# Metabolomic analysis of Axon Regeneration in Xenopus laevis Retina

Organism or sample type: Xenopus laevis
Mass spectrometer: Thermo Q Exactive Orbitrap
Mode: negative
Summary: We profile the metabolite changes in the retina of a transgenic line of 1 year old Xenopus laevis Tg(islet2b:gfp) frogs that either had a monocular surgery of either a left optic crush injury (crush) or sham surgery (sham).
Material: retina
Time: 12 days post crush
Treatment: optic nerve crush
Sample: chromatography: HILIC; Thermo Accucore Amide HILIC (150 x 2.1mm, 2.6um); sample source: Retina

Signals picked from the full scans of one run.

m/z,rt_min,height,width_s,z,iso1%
102.9556,0.27,1.0e4,8,-,-
156.0558,0.27,9.6e3,15,-,-
174.8643,0.27,8.0e3,15,-,-
387.0781,0.27,7.5e3,21,-,-
269.7461,0.27,6.9e3,18,-,-
277.1307,0.27,6.6e3,19,-,-
368.0840,0.27,5.9e3,10,-,-
132.8509,0.27,5.1e3,17,-,-
318.0873,0.27,5.0e3,20,-,-
182.9879,0.27,4.8e3,27,-,-
170.8718,0.27,3.7e3,13,-,-
156.8713,0.27,3.6e3,20,-,-
172.0644,0.27,3.4e3,13,-,-
238.0929,0.27,3.3e3,9,-,-
174.9553,0.27,3.2e3,13,-,-
279.0559,0.27,3.2e3,10,-,-
247.8502,0.27,2.9e3,35,-,-
529.6428,0.29,2.9e3,9,-,-
197.9225,0.31,6.9e3,42,-,-
255.8817,0.31,3.4e3,35,-,-
134.8664,0.33,4.8e4,8,-,-
105.9592,0.33,3.7e4,26,-,-
182.8960,0.33,2.1e4,9,-,-
134.8677,0.33,2.0e4,6,-,-
91.0036,0.33,1.8e4,7,-,-
134.8679,0.33,1.2e4,7,-,-
118.0134,0.33,8.7e3,15,-,-
197.9627,0.33,7.7e3,5,-,-
203.7986,0.33,5.9e3,19,-,-
187.8621,0.33,5.5e3,8,-,-
252.1087,0.33,5.3e3,16,-,-
159.8778,0.33,5.1e3,13,-,-
161.8643,0.33,5.0e3,20,-,-
159.8443,0.33,4.4e3,16,-,-
118.9913,0.33,4.4e3,14,-,-
249.0993,0.33,4.4e3,36,-,-
116.9274,0.33,4.0e3,10,-,-
130.9566,0.33,3.9e3,8,-,-
92.9268,0.33,3.7e3,10,-,-
178.8797,0.34,6.5e4,20,-,-
